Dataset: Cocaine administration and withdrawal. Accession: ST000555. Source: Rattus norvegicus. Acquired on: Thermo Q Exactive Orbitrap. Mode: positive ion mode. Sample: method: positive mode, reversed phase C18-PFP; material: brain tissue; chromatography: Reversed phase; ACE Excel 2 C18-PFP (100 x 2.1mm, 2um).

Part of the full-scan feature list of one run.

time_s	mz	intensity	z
37	581.9	3.4e4	-
37	720.7	3.3e4	-
37	539.1	2.9e4	-
37	905.9	2.9e4	-
37	599.2	2.9e4	-
38	296.8	1.2e5	-
38	677.0	9.8e4	-
38	846.6	9.5e4	-
38	899.2	9.3e4	1
38	941.9	9.2e4	1
38	912.2	9.1e4	-
38	857.7	8.9e4	-
38	957.7	8.8e4	1
38	965.0	8.7e4	1
38	906.4	8.5e4	1
38	842.7	8.4e4	-
38	997.3	8.4e4	1
38	823.5	8.3e4	1
38	877.0	8.3e4	1
38	739.7	8.1e4	1
38	933.5	7.9e4	1
38	886.7	7.8e4	-
38	496.0	7.8e4	-
38	931.4	7.8e4	1
38	929.7	7.7e4	-
38	921.4	7.4e4	1
38	891.7	7.3e4	-
38	554.8	7.2e4	-
38	859.5	7.1e4	-
38	727.4	7.0e4	-
38	600.8	7.0e4	1
38	628.9	6.9e4	1
38	777.5	6.9e4	1
38	830.2	6.9e4	-
38	935.7	6.9e4	-
38	765.9	6.9e4	-
38	752.5	6.8e4	-
38	315.9	6.8e4	-
38	735.6	6.8e4	-
38	985.3	6.8e4	-
38	682.0	6.8e4	-
38	586.2	6.7e4	-
38	202.1	6.7e4	-
38	840.7	6.7e4	-
38	951.1	6.6e4	-
38	880.0	6.6e4	1
38	962.2	6.5e4	-
38	848.9	6.5e4	-
38	640.7	6.5e4	1
38	978.7	6.4e4	-
38	909.8	6.4e4	-
38	894.5	6.4e4	-
38	864.2	6.4e4	1
38	832.3	6.4e4	-
38	590.9	6.4e4	-
38	813.5	6.4e4	1
38	974.0	6.3e4	1
38	875.2	6.3e4	-
38	721.8	6.2e4	1
38	751.3	6.2e4	-
38	208.2	6.1e4	-
38	947.2	6.1e4	-
38	852.5	6.1e4	1
38	927.5	6.0e4	1
38	983.5	6.0e4	1
38	668.7	6.0e4	-
38	804.6	5.9e4	1
38	480.8	5.9e4	-
38	916.2	5.9e4	-
38	697.4	5.8e4	-
38	728.5	5.8e4	-
38	627.1	5.8e4	-
38	625.1	5.7e4	-
38	592.7	5.6e4	-
38	952.4	5.6e4	-
38	800.3	5.6e4	-
38	710.5	5.6e4	-
38	908.6	5.6e4	1
38	665.7	5.5e4	-
38	742.6	5.5e4	-
38	565.9	5.5e4	-
38	743.4	5.5e4	-
38	944.7	5.4e4	1
38	689.9	5.2e4	-
38	868.3	5.1e4	-
38	924.9	5.1e4	-
38	673.9	5.1e4	-
38	652.2	5.0e4	-
38	613.8	5.0e4	-
38	719.0	5.0e4	-
38	939.8	4.9e4	-
38	789.3	4.9e4	-
38	896.7	4.9e4	-
38	801.4	4.9e4	-
38	218.1	4.9e4	-
38	780.6	4.8e4	-
38	492.9	4.8e4	-
38	803.6	4.7e4	-
38	750.6	4.7e4	-
38	783.3	4.7e4	-
38	712.7	4.6e4	-
38	761.1	4.6e4	-
38	609.2	4.6e4	-
38	657.8	4.5e4	-
38	622.7	4.5e4	-
38	511.8	4.5e4	-
38	748.2	4.3e4	-
38	995.3	4.3e4	1
38	754.1	4.3e4	-
38	704.9	4.3e4	-
38	653.3	4.3e4	-
38	770.7	4.3e4	1
38	558.6	4.2e4	-
38	650.4	4.2e4	-
38	505.7	4.2e4	-
38	672.5	4.1e4	-
38	760.0	4.1e4	-
38	937.5	4.0e4	-
38	559.1	4.0e4	-
38	576.9	4.0e4	-
38	568.7	3.9e4	-
38	796.6	3.9e4	-
38	991.9	3.8e4	-
38	779.7	3.8e4	-
38	536.9	3.8e4	-
38	533.7	3.8e4	-
38	644.5	3.6e4	-
38	448.8	3.5e4	-
38	430.5	3.5e4	-
38	838.4	3.4e4	-
38	534.7	3.4e4	-
38	861.6	3.3e4	-
38	725.7	3.3e4	-
38	453.8	3.2e4	-
38	773.3	3.1e4	-
38	310.9	1.0e5	-
38	227.1	6.8e4	-
38	969.3	6.7e4	-
38	844.8	6.6e4	-
38	938.4	6.3e4	-
38	775.9	6.0e4	-
38	828.1	5.9e4	1
38	953.5	5.8e4	1
38	977.8	5.7e4	-
38	872.1	5.4e4	-
38	905.2	5.3e4	-
38	937.2	5.1e4	-
38	667.7	5.1e4	-
38	988.2	5.1e4	-
38	975.4	5.0e4	-
38	757.4	4.8e4	-
38	747.8	4.6e4	-
38	254.1	4.4e4	-
38	765.5	4.0e4	-
38	764.2	3.9e4	-
38	980.5	3.9e4	-
38	585.7	3.8e4	-
38	540.9	3.7e4	-
38	785.6	3.6e4	-
38	634.8	3.6e4	-
38	633.1	3.4e4	-
38	627.8	3.2e4	-
38	608.7	3.1e4	-
38	329.2	1.0e5	-
38	267.0	7.5e4	-
38	960.9	6.7e4	-
38	884.9	6.6e4	1
38	201.1	6.3e4	-
38	606.5	6.1e4	-
38	481.8	6.0e4	-
38	732.7	5.8e4	-
38	816.6	5.5e4	-
38	903.2	5.3e4	-
38	711.6	5.3e4	-
38	231.1	5.3e4	-
38	856.8	5.1e4	-
38	980.9	4.9e4	1
38	917.9	4.9e4	-
38	754.5	4.9e4	-
38	776.6	4.7e4	-
38	925.5	4.6e4	-
38	731.8	4.3e4	-
38	789.9	4.2e4	-
38	948.9	4.2e4	-
38	771.2	4.1e4	-
38	497.8	4.0e4	-
38	693.8	3.9e4	-
38	407.9	3.9e4	-
38	929.3	3.6e4	-
38	637.8	3.5e4	-
38	768.0	3.4e4	-
38	541.7	2.9e4	-
39	215.0	9.0e4	-
39	913.4	8.4e4	1
39	995.7	8.3e4	-
39	702.8	7.5e4	-
39	454.6	7.1e4	-
39	898.4	6.9e4	-
39	340.8	6.7e4	-
39	973.5	6.7e4	-
